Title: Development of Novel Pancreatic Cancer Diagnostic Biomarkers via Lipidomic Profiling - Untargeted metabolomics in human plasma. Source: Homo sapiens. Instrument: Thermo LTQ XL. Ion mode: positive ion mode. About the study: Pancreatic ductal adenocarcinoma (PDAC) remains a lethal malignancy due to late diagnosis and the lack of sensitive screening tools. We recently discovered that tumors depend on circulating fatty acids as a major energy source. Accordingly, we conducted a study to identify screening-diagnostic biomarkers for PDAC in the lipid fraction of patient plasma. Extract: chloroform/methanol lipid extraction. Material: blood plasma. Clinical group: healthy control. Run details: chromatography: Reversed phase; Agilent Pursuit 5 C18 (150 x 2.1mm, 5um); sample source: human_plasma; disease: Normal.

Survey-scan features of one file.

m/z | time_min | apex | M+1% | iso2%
494.322 | 3.63 | 2.2e6 | 23 | -
316.319 | 3.63 | 9.4e5 | - | -
516.304 | 3.63 | 4.7e5 | - | -
149.116 | 3.66 | 3.4e5 | - | -
228.231 | 3.71 | 1.2e6 | - | -
121.121 | 3.72 | 2.8e7 | - | -
568.337 | 3.73 | 5.5e5 | - | -
275.257 | 3.75 | 4.5e5 | - | -
482.321 | 3.76 | 5.9e5 | - | -
544.337 | 3.76 | 2.2e6 | 31 | -
200.200 | 3.80 | 1.7e6 | - | -
520.337 | 3.81 | 1.4e7 | 27 | 4
542.319 | 3.81 | 1.0e6 | - | -
303.231 | 3.82 | 1.9e6 | - | -
478.290 | 3.84 | 8.0e5 | - | -
199.168 | 3.88 | 3.5e5 | - | -
327.231 | 3.90 | 7.8e5 | - | -
195.035 | 3.90 | 3.3e5 | - | -
344.257 | 3.91 | 1.3e6 | - | -
315.251 | 3.92 | 5.9e5 | - | -
275.257 | 3.92 | 4.4e5 | - | -
518.319 | 3.93 | 1.5e6 | - | -
522.353 | 3.94 | 6.0e5 | - | -
546.353 | 3.94 | 4.5e5 | - | -
519.322 | 3.98 | 4.2e5 | - | -
496.337 | 4.00 | 3.5e7 | 26 | 4
991.668 | 4.00 | 3.8e5 | - | -
522.353 | 4.08 | 1.0e7 | 26 | 5
242.246 | 4.08 | 9.0e5 | - | -
544.335 | 4.12 | 1.0e6 | - | -
316.319 | 4.13 | 1.3e6 | - | -
372.309 | 4.13 | 1.0e6 | - | -
214.252 | 4.17 | 1.1e6 | - | -
480.343 | 4.18 | 4.0e6 | 24 | -
325.308 | 4.18 | 2.7e6 | - | -
343.319 | 4.18 | 1.6e6 | - | -
365.301 | 4.18 | 7.8e5 | - | -
256.262 | 4.19 | 1.2e7 | 16 | -
278.244 | 4.19 | 1.2e6 | - | -
510.353 | 4.22 | 2.3e6 | - | -
482.358 | 4.27 | 4.0e6 | 22 | -
282.278 | 4.28 | 7.1e6 | 18 | -
304.260 | 4.28 | 7.2e5 | - | -
269.225 | 4.29 | 1.3e6 | - | -
228.231 | 4.30 | 2.2e7 | 16 | -
346.272 | 4.31 | 1.3e6 | - | -
353.264 | 4.32 | 1.1e6 | - | -
270.278 | 4.32 | 8.1e5 | - | -
135.101 | 4.34 | 5.3e5 | - | -
508.374 | 4.37 | 2.4e6 | - | -
230.247 | 4.37 | 1.9e6 | - | -
242.246 | 4.37 | 1.4e6 | - | -
331.282 | 4.37 | 1.2e6 | - | -
348.309 | 4.37 | 1.0e6 | - | -
316.319 | 4.37 | 7.6e5 | - | -
283.273 | 4.37 | 2.2e6 | - | -
374.324 | 4.38 | 9.0e5 | - | -
104.114 | 4.39 | 6.3e5 | - | -
546.350 | 4.41 | 4.6e6 | 27 | -
524.368 | 4.42 | 1.5e7 | - | -
525.372 | 4.45 | 4.3e6 | 17 | -
482.321 | 4.46 | 4.4e5 | - | -
195.035 | 4.48 | 3.2e5 | - | -
318.314 | 4.51 | 6.8e5 | - | -
342.299 | 4.51 | 5.7e5 | - | -
300.288 | 4.52 | 5.1e5 | - | -
242.246 | 4.53 | 4.2e6 | 16 | -
228.194 | 4.53 | 5.3e5 | - | -
270.278 | 4.55 | 6.6e6 | 18 | -
292.260 | 4.55 | 4.8e5 | - | -
281.171 | 4.59 | 3.5e5 | - | -
284.293 | 4.63 | 1.1e7 | 18 | -
306.275 | 4.63 | 6.9e6 | 19 | -
381.296 | 4.63 | 1.3e6 | - | -
413.264 | 4.65 | 8.3e6 | 25 | -
316.319 | 4.65 | 2.0e6 | - | -
391.282 | 4.67 | 2.4e7 | 25 | -
149.022 | 4.67 | 1.3e6 | - | -
279.158 | 4.67 | 1.0e6 | - | -
473.315 | 4.70 | 1.8e6 | - | -
310.309 | 4.71 | 9.3e6 | 21 | -
332.291 | 4.71 | 2.2e6 | - | -
381.296 | 4.71 | 1.2e6 | - | -
371.314 | 4.71 | 4.8e6 | 22 | -
376.341 | 4.71 | 1.2e6 | - | -
510.389 | 4.71 | 1.0e6 | - | -
312.324 | 4.74 | 2.9e6 | 22 | -
256.262 | 4.76 | 2.9e7 | 18 | 1
284.293 | 4.78 | 4.0e5 | - | -
104.114 | 4.79 | 4.8e5 | - | -
199.168 | 4.81 | 3.3e5 | - | -
336.324 | 4.82 | 9.8e5 | - | -
311.304 | 4.84 | 1.1e6 | - | -
282.278 | 4.85 | 2.4e5 | - | -
388.340 | 4.86 | 3.0e5 | - | -
135.101 | 4.90 | 5.6e5 | - | -
260.192 | 4.90 | 3.7e5 | - | -
195.035 | 4.90 | 3.5e5 | - | -
325.308 | 4.91 | 4.3e5 | - | -
185.116 | 4.91 | 1.9e5 | - | -
149.116 | 4.93 | 2.5e5 | - | -
324.325 | 4.93 | 2.3e5 | - | -
281.171 | 4.93 | 3.7e5 | - | -
371.313 | 4.93 | 2.7e5 | - | -
230.246 | 4.94 | 4.9e5 | - | -
209.050 | 4.94 | 2.5e5 | - | -
419.313 | 4.97 | 2.7e5 | - | -
270.278 | 5.01 | 4.5e6 | 19 | -
298.309 | 5.02 | 7.6e6 | 21 | -
320.291 | 5.02 | 1.1e6 | - | -
774.561 | 5.02 | 3.6e5 | - | -
312.325 | 5.05 | 5.7e5 | - | -
282.277 | 5.07 | 3.5e5 | - | -
209.050 | 5.08 | 2.2e5 | - | -
360.322 | 5.12 | 3.3e6 | 22 | -
675.673 | 5.14 | 5.5e5 | - | -
338.340 | 5.15 | 1.9e7 | 24 | -
457.339 | 5.15 | 2.0e6 | - | -
435.357 | 5.16 | 1.7e7 | 26 | 3
323.233 | 5.16 | 1.5e6 | - | -
98.983 | 5.16 | 9.4e5 | - | -
340.355 | 5.23 | 4.6e6 | 22 | -
362.337 | 5.23 | 8.5e5 | - | -
284.293 | 5.26 | 4.5e7 | 20 | 2
368.387 | 5.28 | 3.8e5 | - | -
104.114 | 5.31 | 4.2e5 | - | -
298.309 | 5.32 | 1.5e6 | 19 | -
354.371 | 5.33 | 2.0e5 | - | -
135.101 | 5.36 | 5.9e5 | - | -
424.340 | 5.37 | 6.2e5 | - | -
281.171 | 5.37 | 3.8e5 | - | -
195.035 | 5.37 | 3.7e5 | - | -
260.192 | 5.37 | 3.4e5 | - | -
230.246 | 5.37 | 2.6e5 | - | -
157.083 | 5.37 | 2.5e5 | - | -
802.591 | 5.43 | 1.5e5 | - | -
370.330 | 5.52 | 9.7e5 | 23 | -
308.293 | 5.52 | 6.0e5 | - | -
298.309 | 5.52 | 5.4e5 | - | -
312.324 | 5.57 | 5.0e5 | - | -
429.370 | 5.57 | 1.8e6 | 31 | -
431.349 | 5.57 | 2.7e5 | - | -
396.418 | 5.61 | 9.3e5 | - | -
340.356 | 5.63 | 7.8e5 | - | -
372.291 | 5.63 | 3.0e5 | - | -
244.262 | 5.63 | 2.2e5 | - | -
531.405 | 5.64 | 7.3e5 | - | -
366.371 | 5.64 | 6.4e5 | - | -
326.340 | 5.64 | 4.1e5 | - | -
209.051 | 5.64 | 3.7e5 | - | -
149.116 | 5.64 | 2.5e5 | - | -
675.540 | 5.71 | 1.9e6 | 40 | -
701.556 | 5.82 | 1.6e6 | 41 | 10
312.325 | 5.82 | 4.1e5 | - | -
396.418 | 5.84 | 3.5e5 | - | -
754.535 | 5.90 | 1.7e5 | - | -
466.532 | 5.91 | 3.5e5 | - | -
157.083 | 5.91 | 1.8e5 | - | -
83.046 | 5.91 | 1.6e5 | - | -
442.351 | 5.93 | 4.5e5 | - | -
429.370 | 5.93 | 1.4e5 | - | -
730.534 | 5.97 | 5.1e5 | 43 | -
689.555 | 6.01 | 5.6e5 | 38 | -
185.116 | 6.03 | 1.4e5 | - | -
756.550 | 6.05 | 1.9e5 | - | -
780.550 | 6.11 | 4.4e5 | 51 | -
185.116 | 6.16 | 9.6e4 | - | -
121.121 | 6.17 | 8.5e6 | - | -
424.449 | 6.17 | 3.7e5 | 29 | -
782.567 | 6.21 | 5.4e5 | 45 | -
663.450 | 6.25 | 5.7e5 | 44 | -
703.571 | 6.27 | 2.4e6 | 42 | 10
806.565 | 6.37 | 4.2e5 | 47 | -
83.046 | 6.38 | 8.5e4 | - | -
195.035 | 6.40 | 1.1e5 | - | -
729.587 | 6.41 | 2.4e5 | 36 | -
732.550 | 6.41 | 1.0e5 | - | -
62.067 | 6.42 | 6.9e4 | - | -
782.567 | 6.46 | 9.2e5 | 45 | 12
145.835 | 6.50 | 6.7e4 | - | -
758.566 | 6.57 | 1.2e6 | 44 | 11
115.220 | 6.61 | 6.1e4 | - | -
209.051 | 6.70 | 2.1e5 | - | -
195.035 | 6.70 | 1.7e5 | - | -
199.168 | 6.70 | 8.9e4 | - | -
83.046 | 6.71 | 1.3e5 | - | -
242.283 | 6.73 | 3.9e5 | - | -
429.370 | 6.73 | 1.0e5 | - | -
766.572 | 6.75 | 1.2e5 | - | -
808.582 | 6.76 | 1.3e5 | - | -
379.352 | 6.76 | 1.5e6 | 18 | -
452.480 | 6.85 | 4.9e5 | 36 | -
400.340 | 6.86 | 2.0e5 | - | -
784.581 | 6.87 | 1.4e6 | 51 | -
792.587 | 6.87 | 2.7e5 | - | -
810.596 | 6.88 | 3.4e5 | - | -
742.570 | 6.91 | 1.6e6 | 48 | -
369.349 | 6.91 | 9.7e5 | 29 | -
61.064 | 6.95 | 3.5e6 | - | -
768.587 | 6.95 | 2.0e6 | 47 | 10
